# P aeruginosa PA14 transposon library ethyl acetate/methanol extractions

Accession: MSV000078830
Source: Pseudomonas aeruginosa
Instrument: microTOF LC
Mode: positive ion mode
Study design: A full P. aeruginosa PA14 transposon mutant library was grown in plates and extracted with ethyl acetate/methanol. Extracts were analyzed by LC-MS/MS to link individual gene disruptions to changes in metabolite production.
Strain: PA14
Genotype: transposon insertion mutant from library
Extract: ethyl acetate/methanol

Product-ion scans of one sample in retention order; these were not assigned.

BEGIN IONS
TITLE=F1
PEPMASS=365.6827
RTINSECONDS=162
70.0638 22
86.0932 10
87.0480 9
94.0644 21
102.0469 11
104.0462 10
120.0803 26
129.0993 16
130.0950 14
146.0725 11
147.1113 34
155.1534 9
167.0818 100
171.0718 9
196.0674 8
209.1212 9
217.1329 49
218.1390 8
227.1335 10
228.1456 9
229.1190 10
237.0204 9
237.1174 8
244.1635 80
245.1626 39
246.1445 10
256.1750 9
282.0688 9
END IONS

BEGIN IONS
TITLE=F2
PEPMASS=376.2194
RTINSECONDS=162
70.0632 7
83.0453 8
86.0991 7
120.0795 53
121.0808 22
144.0611 7
167.0852 14
183.1453 10
184.0841 8
184.1420 15
188.1082 11
198.1166 7
200.1089 7
209.1212 8
212.1741 9
217.1272 7
229.1535 100
230.1564 15
235.1986 9
244.1685 13
245.1256 9
248.1386 7
255.1355 7
258.1171 10
263.1436 15
280.1238 7
314.0813 7
334.6740 10
END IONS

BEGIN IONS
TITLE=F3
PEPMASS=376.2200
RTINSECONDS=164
70.0651 16
84.0415 6
86.0946 7
110.0668 6
120.0803 28
121.0890 4
124.1099 4
158.1210 7
159.0923 6
181.1366 5
183.0891 5
183.1581 4
212.1091 5
217.1290 11
218.1296 5
226.1186 5
227.1358 5
229.1522 100
230.1559 9
242.0218 5
246.1245 5
247.0153 4
259.1319 4
263.1312 14
264.1323 13
285.1711 6
341.1771 4
354.2270 4
END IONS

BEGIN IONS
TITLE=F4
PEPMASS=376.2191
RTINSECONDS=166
70.0685 16
71.0698 8
84.0766 8
86.0932 18
120.0782 6
129.1014 9
167.0770 6
168.0093 7
183.1064 6
184.1516 7
191.0836 11
194.0467 8
199.1138 8
211.1448 7
217.1423 7
229.1529 100
230.1570 8
233.1309 7
238.1846 6
240.0526 7
241.0906 10
244.1317 8
255.1457 7
263.1394 20
265.1174 7
319.1170 7
341.1772 9
354.1431 7
END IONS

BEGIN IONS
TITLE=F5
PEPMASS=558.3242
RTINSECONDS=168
86.0044 3
164.0668 3
171.1472 6
195.1145 4
202.0927 4
214.0814 4
229.1549 7
263.1378 42
264.1364 5
286.1080 3
301.1801 3
309.1328 3
328.1292 3
360.1888 100
361.1877 16
362.2129 4
415.2413 4
450.1721 3
459.2516 4
END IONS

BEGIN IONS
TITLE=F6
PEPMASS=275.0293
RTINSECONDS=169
102.0919 5
110.0065 6
112.0212 6
113.1100 5
120.0394 5
123.0116 30
137.0041 7
138.0056 5
138.9920 6
154.9786 6
156.0006 6
159.0760 8
160.0745 6
160.9143 5
166.0567 5
175.0630 9
186.0505 6
197.0770 4
198.0895 5
230.1233 4
234.9520 7
240.1411 6
243.0738 4
247.0251 6
248.1384 5
258.1416 9
273.2032 5
275.0298 100
END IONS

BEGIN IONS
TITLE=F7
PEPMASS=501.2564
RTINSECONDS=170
70.0630 16
127.0837 11
130.0623 21
155.0825 13
183.0870 26
183.1494 23
184.0812 21
199.1109 11
213.0892 27
215.1368 10
217.1328 19
224.0721 11
229.0950 19
230.1154 100
231.1156 14
233.1324 37
252.1306 23
257.1349 10
261.1219 18
269.0653 11
286.1729 12
337.2159 23
356.1610 11
362.1860 21
365.2074 14
386.1550 9
399.2025 11
408.1996 13
END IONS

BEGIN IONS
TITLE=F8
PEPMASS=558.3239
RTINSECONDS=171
86.0931 9
120.0744 8
130.0591 7
136.0360 10
195.1109 18
197.0414 6
199.1497 7
217.1328 7
231.1689 7
249.0833 8
263.1382 100
264.1431 9
270.1481 7
274.1391 10
301.1820 6
307.0271 7
310.1118 6
326.2208 7
328.1526 7
332.1814 8
352.0708 6
360.1892 96
361.1974 28
400.1965 7
415.2027 7
505.5503 10
524.4409 10
540.2206 7
END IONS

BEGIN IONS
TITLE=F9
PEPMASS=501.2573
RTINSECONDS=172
70.0622 10
120.0800 11
133.0589 11
136.0723 18
155.0814 40
183.1502 27
204.1333 7
213.0887 26
217.1316 25
218.1377 7
229.0982 9
230.1133 100
231.1189 13
233.1280 17
234.1334 12
240.1707 9
245.1268 18
252.1349 11
253.1363 9
261.1247 19
290.1519 7
301.1864 8
329.1819 7
337.2243 32
365.2223 14
387.2099 8
390.1807 7
408.1922 9
END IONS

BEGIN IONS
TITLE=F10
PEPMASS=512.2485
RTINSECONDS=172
70.0632 8
126.0490 9
127.0888 10
136.0754 47
158.1291 9
171.0636 8
213.0880 14
217.1319 100
218.1298 9
230.1120 11
233.1246 17
245.1358 13
246.1348 25
261.1262 12
290.1226 10
292.1237 14
308.6646 15
309.1532 14
311.1851 11
337.2302 15
359.1974 17
388.1482 9
392.6837 10
415.2085 10
430.2438 10
456.2500 9
481.1586 10
503.2669 12
END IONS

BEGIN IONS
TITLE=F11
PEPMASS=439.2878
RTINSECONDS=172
70.0632 4
86.0922 6
136.0808 8
155.0821 8
167.1183 4
183.1487 31
197.1580 5
208.0627 5
211.1451 12
213.1293 5
217.1199 4
218.9779 6
229.1553 100
230.1583 16
231.1014 4
237.1218 4
242.1410 5
246.1348 4
292.1673 5
299.0385 5
314.1719 5
322.1304 4
326.2067 50
327.2192 8
345.6779 7
348.1548 4
372.6724 4
397.1425 5
END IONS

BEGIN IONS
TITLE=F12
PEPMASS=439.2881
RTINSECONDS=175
86.0991 8
98.0577 17
100.0734 9
136.0732 8
149.1313 10
155.1513 8
167.1437 10
183.1467 47
195.1101 12
211.1416 38
213.1221 8
216.1078 9
217.1328 12
229.1508 75
243.1353 8
256.1545 8
276.8263 14
280.1984 8
289.0050 9
295.0613 7
307.1164 8
326.2063 100
327.2151 11
328.2219 11
333.1015 8
370.1905 8
385.2037 7
389.2173 8
END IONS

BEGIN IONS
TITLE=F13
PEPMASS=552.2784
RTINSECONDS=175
66.9874 7
143.0835 7
149.0768 7
153.0644 7
183.1494 8
185.0955 9
195.0709 11
211.1422 11
212.1090 8
217.1328 17
229.1506 25
233.1599 7
239.0856 7
244.1319 7
285.1324 7
296.1367 12
307.2170 8
319.1510 7
342.1460 21
343.1578 13
344.1504 9
431.2789 7
435.6982 7
439.1971 100
440.1932 25
475.7067 7
497.0588 7
552.2779 62
END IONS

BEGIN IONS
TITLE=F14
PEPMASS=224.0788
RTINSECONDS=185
84.0415 4
128.0461 6
147.0602 4
152.0463 14
153.0435 15
154.0449 5
170.0478 5
171.0550 5
178.0868 5
179.0580 100
180.0608 24
182.0785 4
195.0957 3
196.0919 4
197.0682 10
207.0526 72
208.0571 8
212.0626 4
222.0158 4
224.0757 15
END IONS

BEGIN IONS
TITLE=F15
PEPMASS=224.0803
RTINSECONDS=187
102.0275 5
120.0463 6
129.0505 4
152.0469 20
153.0455 10
160.9385 6
170.0612 5
171.0601 5
173.8338 4
178.0612 7
179.0596 100
180.0645 8
181.0749 15
182.0766 7
196.0812 7
197.0677 5
198.0832 3
206.0810 4
207.0556 90
208.0574 11
224.0790 20
END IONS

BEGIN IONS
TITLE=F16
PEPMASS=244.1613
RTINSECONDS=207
130.0663 25
144.0457 17
146.0570 46
147.0724 23
158.0544 30
159.0679 100
167.0769 13
169.0849 15
171.0633 16
172.0741 44
174.0861 18
175.0630 37
176.0681 13
179.0493 22
184.0767 47
185.0723 18
186.0844 12
188.0696 16
189.0710 18
196.0851 25
203.0272 16
242.1559 36
END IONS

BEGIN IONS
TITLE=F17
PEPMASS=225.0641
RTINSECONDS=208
92.0598 6
119.0846 5
121.0331 8
125.0347 6
130.0445 4
153.0486 8
170.0514 5
178.0312 7
179.0569 100
179.1261 7
180.0579 23
181.0726 4
197.0682 9
198.0716 5
207.0512 49
208.0490 7
END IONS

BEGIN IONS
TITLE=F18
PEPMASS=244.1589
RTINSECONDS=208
79.0745 12
116.0506 10
132.0745 12
133.0564 14
144.0460 15
146.0553 16
154.0596 14
158.0581 22
159.0075 13
159.0651 100
160.0745 9
163.0560 12
168.0836 14
172.0769 57
174.0891 8
175.0608 29
184.0736 23
185.0672 16
186.0656 8
196.0762 10
197.0771 18
198.0848 17
199.0776 14
212.1089 13
214.0909 9
242.1567 24
END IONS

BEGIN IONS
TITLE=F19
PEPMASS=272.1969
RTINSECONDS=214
92.0598 8
123.1177 7
124.0104 7
145.0496 6
145.1034 6
147.0602 6
159.0658 43
160.0584 5
169.0850 7
170.0478 6
171.1134 6
172.0734 68
173.0875 6
176.0681 6
184.0747 24
185.0762 23
186.0827 11
196.1209 7
199.0866 8
200.1042 16
202.0747 7
232.8582 8
250.1305 6
254.1385 7
270.1865 25
272.1980 100
END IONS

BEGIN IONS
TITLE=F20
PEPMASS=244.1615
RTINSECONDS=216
117.0691 5
118.0712 8
130.0735 11
147.0678 8
158.0567 15
159.0652 100
160.0698 4
161.0679 7
162.0564 5
172.0733 64
173.0845 18
174.0575 7
175.0714 7
176.0828 5
183.0631 5
183.8920 7
184.0727 52
185.0830 23
186.0864 7
187.0860 6
188.0688 6
189.0797 5
201.0701 6
202.0837 6
212.1088 5
215.9414 8
242.1583 8
END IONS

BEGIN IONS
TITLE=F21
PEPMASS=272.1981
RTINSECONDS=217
92.0659 4
130.0590 5
143.0910 7
146.0570 5
156.0836 6
158.0647 12
159.0657 46
160.0707 8
162.0645 5
168.0835 5
169.0811 4
172.0768 18
172.9945 5
173.0783 7
184.0758 36
185.0768 8
186.0918 6
188.0731 6
198.0888 14
211.1445 6
246.0543 4
270.1871 51
272.1989 100
END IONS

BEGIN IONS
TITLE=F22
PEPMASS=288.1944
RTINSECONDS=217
110.0667 9
118.0643 10
143.1062 14
146.0570 8
147.0678 9
148.0899 9
156.0815 9
158.0647 9
159.0675 54
160.0745 7
162.0516 8
163.0641 12
172.0684 8
174.0608 8
175.0578 19
183.0717 9
184.0771 30
185.0867 8
186.0882 23
198.0866 42
199.0865 8
202.0972 13
210.0899 10
212.0996 13
270.1865 97
271.1855 11
286.1748 56
288.1972 100
END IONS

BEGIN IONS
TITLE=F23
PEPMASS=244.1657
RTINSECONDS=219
108.0501 7
120.0466 5
130.0519 7
133.0566 5
146.0629 9
158.0581 10
159.0664 100
160.0689 21
162.0486 8
168.0838 6
170.0563 6
172.0748 52
173.0805 18
174.0561 14
175.0640 18
176.0599 5
181.1624 6
184.0762 19
186.0680 14
187.0520 10
188.0647 4
189.0800 5
201.0795 6
242.1516 26
END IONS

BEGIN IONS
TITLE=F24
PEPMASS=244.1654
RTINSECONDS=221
131.0645 5
146.0959 5
147.0662 12
158.0593 14
159.0674 100
160.0672 19
161.0685 7
168.0840 10
170.0566 4
172.0741 37
173.0787 15
174.0614 6
175.0604 29
184.0709 31
185.0855 19
186.0878 23
188.0999 6
197.0777 5
202.0843 5
210.9229 9
213.0668 6
230.0177 4
242.1521 38
END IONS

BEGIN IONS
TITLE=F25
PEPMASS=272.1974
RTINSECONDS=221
91.0538 6
115.0506 7
146.0651 8
147.0683 14
158.0607 8
159.0673 70
160.0669 18
161.0523 10
172.0804 20
175.0622 13
184.0740 49
185.0847 13
186.0862 23
198.0945 16
200.0747 9
212.0538 8
228.1461 7
230.1821 9
270.1884 100
END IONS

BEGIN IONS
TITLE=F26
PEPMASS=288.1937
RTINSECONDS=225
116.0508 9
119.0569 7
120.0395 9
131.0788 9
145.0574 13
146.0603 21
159.0705 31
160.0733 37
161.0924 8
162.0531 33
170.0562 7
172.0772 30
173.0785 8
174.0572 7
184.0746 62
185.0918 8
186.0563 17
188.0715 15
189.0746 12
197.0952 7
198.0890 29
219.1098 7
241.1500 7
268.1671 8
270.1821 72
271.1817 8
286.1772 89
288.1964 100
END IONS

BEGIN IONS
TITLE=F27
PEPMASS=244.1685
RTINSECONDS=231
120.0463 2
130.0662 2
133.0564 2
145.0472 2
146.0611 3
147.0741 2
153.0564 2
159.0676 38
160.0712 9
161.0760 5
162.0482 2
168.0780 2
172.0749 30
173.0788 8
174.0828 2
175.0618 7
176.0595 2
184.0723 14
185.0838 4
186.0776 2
187.0571 2
188.0660 4
198.1012 4
199.0830 2
202.0746 1
214.0953 2
242.1520 9
244.1683 100
END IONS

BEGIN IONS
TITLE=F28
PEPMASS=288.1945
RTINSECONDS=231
120.0463 4
143.0681 3
154.0516 4
156.0756 4
159.0678 75
160.0713 24
161.0722 4
162.0574 6
172.0768 14
173.0787 11
175.0620 15
176.0657 8
177.0420 7
180.0742 4
183.0673 6
184.0750 34
185.0772 14
186.0878 14
187.0912 4
188.0730 11
197.0770 7
198.0892 25
212.1075 5
240.1312 7
270.1840 100
271.1867 23
286.1785 35
288.1946 70
END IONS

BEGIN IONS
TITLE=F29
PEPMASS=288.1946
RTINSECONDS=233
145.0496 6
146.0567 14
158.0595 11
159.0670 89
160.0740 25
162.0483 9
172.0733 31
173.0792 5
174.0540 10
175.0596 13
176.0680 6
183.0676 10
184.0741 29
185.0773 11
186.0660 13
188.0701 15
189.0884 7
198.0865 18
199.0936 9
200.0591 8
201.0733 8
202.0863 7
212.1087 9
255.1454 6
270.1837 78
271.1884 16
286.1794 38
288.1949 100
END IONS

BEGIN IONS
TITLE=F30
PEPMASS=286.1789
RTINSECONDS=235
104.0491 8
115.0573 5
130.0665 8
143.0989 6
146.0578 12
158.0601 9
159.0700 43
162.0603 7
171.0671 5
172.0768 15
174.0527 6
175.0608 23
184.0725 22
185.0778 5
186.0531 12
188.0701 7
192.0364 5
196.0813 5
197.0774 5
198.0894 37
199.0916 5
200.0664 7
210.0832 6
240.1347 5
268.1745 5
270.1856 13
284.1974 9
286.1808 100
END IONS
